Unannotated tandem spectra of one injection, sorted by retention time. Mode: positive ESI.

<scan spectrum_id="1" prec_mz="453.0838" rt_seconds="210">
<mz_array>203.0678 245.0788 204.0709 175.0372 187.0354 288.0862</mz_array>
<intensity_array>100.0 31.0 14.5 14.1 8.9 6.2</intensity_array>
</scan>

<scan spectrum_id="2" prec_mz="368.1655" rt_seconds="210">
<mz_array>368.1652 359.1648 237.0273 207.0651 359.6669 158.9994 350.1339 351.1015 265.1219 196.0960 311.1207 314.1458 217.0517 263.1040 321.1292 322.1271 187.0723 238.1390 157.0986 269.1168 311.1500 87.0467 98.9767 177.0081 339.1057 237.2241 282.1114 305.1538 201.0914 220.1043 137.0200 175.0322 301.0638 309.0866 253.1295 266.9738</mz_array>
<intensity_array>100.0 9.4 6.2 6.0 5.7 3.7 3.7 3.3 2.7 2.7 2.7 2.7 2.6 2.5 2.4 2.4 2.3 2.3 2.2 2.2 2.2 2.1 2.1 2.1 2.1 2.0 2.0 2.0 1.9 1.9 1.8 1.8 1.8 1.8 1.8 1.8</intensity_array>
</scan>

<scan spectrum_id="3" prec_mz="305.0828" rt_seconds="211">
<mz_array>243.1007 189.0542 131.0487 305.0821 287.0799 244.1045 201.0517 175.0388 173.0568 219.0649 253.0840 187.0388 213.0563 203.0737 182.0777 241.0804</mz_array>
<intensity_array>100.0 37.4 14.6 14.1 12.1 11.5 9.4 7.7 7.3 6.9 6.5 5.2 5.0 4.7 4.4 4.3</intensity_array>
</scan>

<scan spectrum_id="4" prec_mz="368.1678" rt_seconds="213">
<mz_array>368.1667 207.0642 315.0782 175.0367 358.1562 359.1637 134.0596 237.0229 109.0304 251.1028 308.1669 152.0740 177.0082 341.1428 349.1914 175.8080 330.0854 177.0917 263.1251 351.1527 95.0498 111.0796 276.0973 119.0833 142.9995 145.0466 343.1686 115.0332 208.0637 303.0865 351.1050 99.0437 177.0522 299.0964 340.1405 349.1162</mz_array>
<intensity_array>100.0 80.7 33.6 29.3 23.9 23.5 17.0 16.6 15.8 15.4 15.4 14.7 14.7 14.7 14.3 13.1 12.7 12.4 12.4 12.4 11.6 11.6 11.6 11.2 11.2 11.2 11.2 10.8 10.8 10.8 10.8 10.4 10.4 10.4 10.4 10.4</intensity_array>
</scan>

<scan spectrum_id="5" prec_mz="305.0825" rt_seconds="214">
<mz_array>243.1019 189.0522 245.0819 187.0408 287.0732 219.0180 116.9842 200.0765 203.0717 244.1124 263.0028 272.0718 291.0912 179.2273 119.0707 229.0274 106.0740 201.0537 253.0993 124.9904 131.0759 255.1105 133.1014 258.8773 305.0849 135.0394 254.0089 204.0633 242.0732 281.1198 176.0452 177.0893 272.1051 275.0502 245.0512 262.0605</mz_array>
<intensity_array>100.0 43.7 17.1 16.2 15.9 15.0 14.4 13.5 13.1 12.8 12.2 12.2 12.2 11.6 11.0 11.0 10.7 10.7 10.1 9.8 9.8 9.8 9.5 9.5 9.5 9.2 9.2 8.9 8.6 8.6 8.3 8.3 8.3 8.3 8.0 8.0</intensity_array>
</scan>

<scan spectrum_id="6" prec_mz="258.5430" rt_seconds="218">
<mz_array>189.0542 105.0321 131.0477 197.0145 190.0529 231.1050 257.0324 159.0448 217.0504 161.9837 215.0179 219.0597 232.7756 226.0860 243.0710 250.9888 185.0559 229.0860 86.9754 184.0678 217.0943 233.0359 234.9473 146.0364 219.0965 205.0530 229.0528 244.0706 116.9844 132.0020 197.1345 253.9409 179.0010 239.0289 177.0513 206.0485</mz_array>
<intensity_array>100.0 53.2 23.5 18.1 13.2 13.2 12.9 10.8 9.6 9.4 9.4 9.4 8.9 7.5 7.1 7.1 6.8 6.8 6.6 6.4 6.4 6.4 6.4 6.1 6.1 5.9 5.9 5.9 5.6 5.6 5.6 5.6 5.4 5.4 5.2 5.2</intensity_array>
</scan>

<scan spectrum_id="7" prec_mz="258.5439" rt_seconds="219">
<mz_array>189.0523 105.0331 190.0573 217.0813 229.0442 252.9484 215.0237 227.0686 231.1035 215.0850 169.0597 187.0421 174.9930 184.0504 147.0368 206.2321 229.0868 178.9893 245.0795 211.0275 225.0529 217.0499 249.0018 257.0315 168.0549 218.1021</mz_array>
<intensity_array>100.0 29.2 15.1 13.3 12.8 11.6 9.6 6.7 5.9 5.5 5.4 5.4 5.2 5.2 5.0 4.7 4.7 4.5 4.5 4.4 4.4 4.2 4.2 4.2 4.0 4.0</intensity_array>
</scan>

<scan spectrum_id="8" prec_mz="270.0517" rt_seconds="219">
<mz_array>105.0319 215.0213 239.0205 179.0006 197.0111 257.0284 106.0360 267.0000 142.9969 248.9946 265.0420 229.0332 247.0129 110.9754 259.0684 211.0272 189.0516 189.0831 158.9717 142.0337 160.9910 180.0769 121.0243 198.0132 205.0082 221.0437 126.9678 175.0116 181.1572 221.0096 98.9723 167.0709 174.9860 184.1715 199.0192 211.1176</mz_array>
<intensity_array>100.0 32.5 29.3 25.7 25.7 25.0 17.4 15.8 12.6 12.6 12.6 11.5 9.0 8.3 7.4 7.2 6.8 6.8 6.3 6.1 6.1 5.9 5.6 5.6 5.6 5.6 5.4 5.4 5.4 5.4 5.2 5.2 5.2 5.2 5.2 5.2</intensity_array>
</scan>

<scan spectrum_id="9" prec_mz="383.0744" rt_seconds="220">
<mz_array>105.0320 383.0752 106.0378</mz_array>
<intensity_array>100.0 28.4 5.9</intensity_array>
</scan>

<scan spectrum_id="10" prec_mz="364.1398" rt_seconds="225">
<mz_array>272.0991 293.1052 271.1093 229.0983 289.1172 263.0903 280.1149 259.1078 302.1086 241.0981 249.0946 254.0889 311.1130 301.1339 238.1023 235.0964 116.9839 310.1333 250.1057 195.0116 223.1458 281.0997 219.1004 98.9738 245.0995 215.0808 258.0976 241.0666 195.0907 284.1027 275.1131 323.1187 121.1031 265.0984 227.0981 218.0373</mz_array>
<intensity_array>100.0 77.4 68.0 64.0 63.4 61.6 57.0 52.7 44.6 43.3 41.4 39.8 39.8 39.3 37.1 34.4 33.1 32.3 31.7 31.2 30.4 28.2 27.1 26.6 25.5 24.5 23.7 23.1 22.3 21.2 21.0 20.4 19.9 19.1 18.8 18.3</intensity_array>
</scan>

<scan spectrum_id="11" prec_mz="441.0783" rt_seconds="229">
<mz_array>441.0803 319.0399 439.1805 207.0595 105.0357 191.0741 439.3185 273.1404 273.0542 319.0773 343.1654 367.1090 363.1302 266.1191 412.1073 306.1082 338.1401 237.0320 239.0176 327.1524 384.4175 406.1372 110.0694 175.0353 193.1231 200.0733 203.0361 252.1228 271.1343 426.9415 146.0770 181.1207 287.1447 337.0654 145.0238 173.0981</mz_array>
<intensity_array>100.0 19.0 18.6 5.0 4.8 4.2 4.0 3.5 3.4 3.3 3.3 3.3 3.3 3.2 3.2 3.0 3.0 2.9 2.9 2.9 2.9 2.8 2.7 2.7 2.7 2.7 2.7 2.7 2.7 2.7 2.6 2.6 2.6 2.6 2.5 2.4</intensity_array>
</scan>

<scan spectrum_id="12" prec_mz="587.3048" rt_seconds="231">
<mz_array>219.1721 201.1620 587.3099 207.0626 161.1306 343.1125 267.0620 467.2221 249.0543 220.1738 237.1842 193.0491 202.1648 203.1764 119.0836 145.1007 231.0494 339.1072 105.0140 177.0509 275.1358 213.0928 462.1731 175.1316 485.2311 159.1166 131.0833 584.1832 242.1121 345.2038 459.7250 268.0681 85.0300 468.2456 146.0995 163.0355</mz_array>
<intensity_array>100.0 85.3 64.5 33.4 32.6 32.6 31.6 30.6 23.6 22.5 22.3 17.1 15.5 15.5 15.0 14.8 13.7 13.5 13.0 13.0 12.7 12.4 12.2 11.9 11.7 11.1 10.9 10.9 10.4 10.1 10.1 9.8 9.1 9.1 8.8 8.6</intensity_array>
</scan>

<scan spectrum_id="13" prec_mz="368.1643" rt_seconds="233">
<mz_array>368.1667 85.0272 127.0369 175.0392 145.0448 287.1423 109.0252 97.0281 279.1225 359.1520 366.1496 207.0965 280.9106 366.6616 265.1100 285.3511 323.1031 204.0140 136.0771 343.1486 351.1141 91.0390 99.0422 329.1814 242.1453 188.0946 198.1075 160.1180 268.1143 281.1496 309.1325 347.1875 359.6506 366.2830 98.0293 219.0660</mz_array>
<intensity_array>100.0 9.7 7.9 7.2 5.8 5.1 4.0 3.9 3.8 3.5 3.3 3.2 3.1 3.1 3.0 3.0 3.0 2.9 2.8 2.8 2.7 2.6 2.5 2.5 2.4 2.4 2.4 2.3 2.3 2.3 2.3 2.3 2.3 2.3 2.2 2.2</intensity_array>
</scan>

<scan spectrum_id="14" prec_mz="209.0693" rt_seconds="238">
<mz_array>209.0658 200.0855 200.0637 166.0708 190.0498 175.0382 184.9631 125.9497 133.1018 185.0551 158.0309 204.0464 84.9580 149.0192 115.9981 157.0628 161.0578 187.0340 145.0637 155.0808 197.0597 143.9838 156.0789 120.0106 151.1119 187.0043 207.0713</mz_array>
<intensity_array>100.0 41.8 34.6 26.1 26.1 25.5 24.2 23.5 23.5 22.9 22.2 20.9 17.0 16.3 15.7 15.7 15.0 15.0 13.7 13.7 13.7 13.1 13.1 10.5 10.5 9.8 9.8</intensity_array>
</scan>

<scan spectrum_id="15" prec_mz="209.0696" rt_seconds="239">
<mz_array>97.9908 189.0543 209.0725 173.0583 175.0450 185.0583 84.9599 205.1268 194.0578 143.9985 134.0106 162.0060 152.0625 194.9583 115.0472 194.2462 198.0682 117.0711 176.0356 186.9595 185.0215 187.1097 120.9781 125.9815 196.0582 187.0403 204.0746 169.1312 204.0196 202.0592 150.0660 186.0565 201.0528 147.0256 123.0167 184.9653</mz_array>
<intensity_array>100.0 100.0 70.9 63.3 62.0 60.7 58.3 58.3 55.7 51.9 48.1 48.1 41.8 41.8 40.5 39.2 36.7 35.4 35.4 31.6 30.4 30.4 27.9 27.9 27.9 25.3 25.3 24.0 24.0 21.5 20.3 20.3 20.3 19.0 15.2 15.2</intensity_array>
</scan>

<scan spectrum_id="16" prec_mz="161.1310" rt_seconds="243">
<mz_array>161.1312 91.0520 105.0668 106.0742 147.0800 119.0712 105.0523 141.9656 81.0696 147.9610 74.9503</mz_array>
<intensity_array>100.0 14.3 12.2 12.2 7.3 6.7 6.4 6.1 5.8 5.8 5.2</intensity_array>
</scan>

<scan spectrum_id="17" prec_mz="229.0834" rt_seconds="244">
<mz_array>229.0845 175.0341 213.0543 171.0347 205.9663 186.9513 147.0407 195.0767 131.0482 87.0947 157.0313 201.0898 173.0562 202.0932 99.9853 187.0209 160.0812</mz_array>
<intensity_array>100.0 31.3 23.9 13.9 12.4 11.6 11.2 11.2 10.8 10.4 9.6 9.3 8.5 8.5 7.7 6.6 5.4</intensity_array>
</scan>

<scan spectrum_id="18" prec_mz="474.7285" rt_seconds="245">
<mz_array>474.7288 465.7184 466.7154 472.2053 147.0360 460.2222 466.2272 265.1049 473.2121 324.1329 451.7215 461.2230 213.0830 138.0629 271.1179 374.1200 462.6882 465.1538 411.2053 446.2407 212.0679 235.0814 266.1073 282.1526 283.1125 326.0979 340.1538 148.0795 465.1108 473.1195 200.1059 286.0586 359.1599 407.0962 209.1017 379.6725</mz_array>
<intensity_array>100.0 10.8 6.6 6.3 6.0 5.9 5.6 5.1 5.1 4.1 4.1 4.1 3.9 3.5 3.5 3.4 3.4 3.4 3.4 3.4 3.3 3.3 3.3 3.3 3.3 3.3 3.3 3.2 3.2 3.1 3.0 3.0 3.0 3.0 2.9 2.9</intensity_array>
</scan>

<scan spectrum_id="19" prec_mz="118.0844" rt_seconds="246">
<mz_array>118.0845 103.0158 116.0049 106.9935 92.0492</mz_array>
<intensity_array>100.0 17.4 10.1 8.5 7.9</intensity_array>
</scan>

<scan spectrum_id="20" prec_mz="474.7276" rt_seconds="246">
<mz_array>474.7263 472.2003 467.7350 472.1371 412.1292 422.1646 465.7215 473.2053 384.1856 247.1124 359.1303 367.6726 468.7271 273.1578 339.1515 355.1568 402.1948 299.1474 363.2235 461.9955 145.1034 402.1380 248.0807 319.1245 393.7036 239.1092 243.1002 299.1279 319.0972 343.1416 352.1661 470.2055 253.0695 277.1672 343.1698 375.1761</mz_array>
<intensity_array>100.0 7.2 4.6 4.2 3.4 3.4 3.3 3.3 3.1 2.9 2.8 2.8 2.8 2.6 2.6 2.6 2.6 2.4 2.4 2.4 2.4 2.3 2.2 2.2 2.2 2.1 2.1 2.1 2.1 2.1 2.1 2.1 2.0 2.0 2.0 2.0</intensity_array>
</scan>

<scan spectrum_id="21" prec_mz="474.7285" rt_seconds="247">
<mz_array>474.7289 465.7245 466.2251 411.2039 426.2013 460.7324 467.7370 472.2017 460.2188 451.7195 473.2129 271.0943 213.0920 355.1569 425.2059 403.1960 417.8757 160.1189 183.0629 459.7169 355.1396 445.7157 397.2076 466.7433 473.1309 336.0811 368.6778 207.0628 191.1204 231.0457 327.0629 413.1733 455.2533 159.1111 319.1199 432.8748</mz_array>
<intensity_array>100.0 12.1 8.4 7.6 4.5 4.2 4.0 3.6 3.3 3.3 3.2 2.9 2.6 2.6 2.6 2.3 2.3 2.2 2.0 2.0 2.0 2.0 1.9 1.9 1.9 1.8 1.7 1.6 1.6 1.5 1.5 1.5 1.5 1.4 1.4 1.4</intensity_array>
</scan>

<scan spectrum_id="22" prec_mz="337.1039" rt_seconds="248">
<mz_array>337.1069 282.1002 219.1723 161.1274 321.2448 291.1068 147.0344 179.1412 252.0225 293.0344 273.0841 318.1207 215.0231 205.0527 167.1423 303.1371 81.0676 123.1193 264.0888 294.0965 215.0791 226.1029 275.0665 325.1314 318.1539 130.9999 321.1382 217.0753 316.0977 145.1017 169.1039 220.0925 222.1583 236.0893 252.0743 300.1593</mz_array>
<intensity_array>100.0 31.9 28.9 25.5 24.3 22.8 20.5 20.2 19.0 17.9 13.7 13.7 12.9 12.5 12.2 12.2 11.8 11.8 11.8 11.4 11.0 11.0 11.0 11.0 10.6 10.3 10.3 9.9 9.9 9.5 9.5 9.5 9.5 9.5 9.5 9.5</intensity_array>
</scan>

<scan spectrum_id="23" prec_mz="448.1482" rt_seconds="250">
<mz_array>396.1430 426.1553 426.6546 219.0172 279.0383 261.0203 177.0081 397.1489 387.1411 189.0087 315.1192 263.1401 98.9725 237.0251 171.0830 341.2056 416.6520 137.0566 345.0800 170.9938 121.0622 127.0368 146.0675 201.0034 116.0124 298.0564 252.1048 427.1499 363.1320 287.1237 187.1110 201.1281 281.1631 395.8875 351.1909 366.1494</mz_array>
<intensity_array>100.0 79.1 29.0 20.2 16.3 14.1 14.0 11.4 10.5 8.3 8.2 8.1 7.7 7.6 6.9 6.9 6.6 6.4 6.4 6.3 6.0 6.0 5.8 5.7 5.6 5.6 5.4 5.3 5.2 5.1 5.0 5.0 5.0 5.0 4.8 4.8</intensity_array>
</scan>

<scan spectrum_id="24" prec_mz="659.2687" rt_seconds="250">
<mz_array>659.2692 657.2568 599.2500 161.0586 581.2327 600.2525 379.2373 555.2535 393.2010 553.2426 556.2662 391.1791 127.0403 363.1921 359.1605 121.0985 187.0715 173.0996 171.1118 279.1350 173.1322 207.0643 149.0927 401.1783 582.2225 297.1537 497.2248 277.1179 189.1317 299.1580 377.1654 613.2632 380.2524 411.2172 291.1323 133.1019</mz_array>
<intensity_array>100.0 83.6 49.8 45.4 42.7 34.7 31.2 25.9 23.9 22.6 22.6 21.9 21.5 20.1 19.9 18.4 18.4 17.5 17.3 17.3 17.0 17.0 16.4 16.4 16.1 15.7 15.5 15.3 15.0 14.8 14.6 14.6 14.4 14.2 13.9 13.7</intensity_array>
</scan>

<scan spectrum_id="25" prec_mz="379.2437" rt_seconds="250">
<mz_array>379.2416 277.1773 278.1758 324.1210 333.1196 346.1188 125.0537 347.1889 158.9942 325.1212 336.1112 357.6700 149.0578 268.0899 203.0680 223.1388 262.0999 355.1796 164.0790 186.1029 226.0578 277.1077 305.3172 351.1682 366.1207 377.1543 188.0449 285.1079 289.0280 297.1068 356.1352 159.1132 218.1385 233.0400 275.1386 300.1146</mz_array>
<intensity_array>100.0 20.9 10.6 10.0 7.4 4.8 4.3 4.1 3.7 3.4 3.4 3.4 3.3 3.0 2.9 2.9 2.8 2.8 2.5 2.5 2.5 2.5 2.5 2.5 2.5 2.5 2.4 2.4 2.3 2.3 2.3 2.2 2.2 2.2 2.2 2.2</intensity_array>
</scan>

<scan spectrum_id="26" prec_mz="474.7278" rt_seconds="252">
<mz_array>474.7277 472.2199 465.7198 466.2191 473.2220 460.7278 459.7204 227.0870 411.1993 467.7332 466.7237 460.2256 354.6542 461.2302 452.2179 305.1198 368.1879 313.1269 365.1170 468.2342 288.0966 446.2296 450.7122 161.0570 187.0947 416.1904 329.6620 467.2169 318.1221 319.6526 393.1789 304.1440 214.0969 382.1894</mz_array>
<intensity_array>100.0 19.5 10.9 4.4 3.9 3.7 3.5 2.6 2.4 2.2 2.1 1.9 1.8 1.7 1.5 1.2 1.2 1.2 1.2 1.1 1.0 1.0 1.0 0.9 0.9 0.9 0.9 0.9 0.9 0.9 0.9 0.8 0.8 0.8</intensity_array>
</scan>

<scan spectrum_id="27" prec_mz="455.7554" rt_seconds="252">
<mz_array>86.0952 224.0989 321.1491 339.1665 406.2247 392.2322 420.2215 242.1120 342.1771 295.1825 147.0420 197.1242 438.2311 311.1726 245.0835 196.1408 233.1272 439.2325 406.7188 161.1337 343.1862 127.8507 408.4637 161.0562 195.1114 214.1071 341.1814 412.7446 173.0865 229.0840 305.3660 339.1368 175.1594 189.0582 252.1264 327.2063</mz_array>
<intensity_array>100.0 23.7 22.7 17.2 15.0 14.6 13.4 10.4 10.1 9.4 9.2 9.1 8.8 8.3 7.9 7.7 7.4 6.9 6.0 5.7 5.7 5.6 5.6 5.4 5.3 5.3 5.3 5.3 5.1 5.1 5.1 5.1 5.0 5.0 5.0 5.0</intensity_array>
</scan>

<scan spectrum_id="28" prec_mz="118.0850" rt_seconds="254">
<mz_array>118.0844 102.0116</mz_array>
<intensity_array>100.0 8.4</intensity_array>
</scan>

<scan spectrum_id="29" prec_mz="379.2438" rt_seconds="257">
<mz_array>379.2440 277.1774 147.0293 308.9178 238.0455 260.7538 357.1212 158.9921 306.1900 312.0521 182.9962 81.1090 285.1496 315.1156 321.0854 192.9783 271.0527 219.0494 232.0798 331.0010 159.0570 177.0385 247.0574 350.1327 105.0370 121.1043 125.0556 217.0850 267.9870 301.0703 316.1142 336.1048 193.0479 210.9891 213.0851 243.0998</mz_array>
<intensity_array>100.0 11.9 9.0 6.6 6.1 5.7 5.7 5.3 5.3 5.3 5.1 4.9 4.9 4.9 4.9 4.7 4.7 4.5 4.5 4.5 4.3 4.3 4.3 4.3 4.1 4.1 4.1 4.1 4.1 4.1 3.9 3.9 3.7 3.5 3.5 3.5</intensity_array>
</scan>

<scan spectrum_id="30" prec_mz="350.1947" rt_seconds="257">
<mz_array>189.0529 259.0939 350.1909 260.1003 131.0486 231.1041 190.0539 177.0575 315.3608 139.9961 250.9938 261.1037 161.0569 224.0530 318.0910 217.0817 228.0208 259.0514 331.8980 137.0581 267.1317 159.0480 262.0706</mz_array>
<intensity_array>100.0 76.1 21.0 12.2 10.9 10.6 9.1 5.9 5.6 5.0 5.0 5.0 4.7 4.7 4.7 4.5 4.5 4.5 4.5 4.2 4.2 4.0 4.0</intensity_array>
</scan>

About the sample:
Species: Citrus sinensis
Instrument: maXis 4G
Preparation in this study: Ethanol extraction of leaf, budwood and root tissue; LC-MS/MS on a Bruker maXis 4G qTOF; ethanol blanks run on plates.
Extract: ethanol
Health: Survivor
Genotype: rootstock Sour Orange
Strain: Parson Brown scion
Setting: orchard grove
Material: Roots
Disease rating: 2.5
Data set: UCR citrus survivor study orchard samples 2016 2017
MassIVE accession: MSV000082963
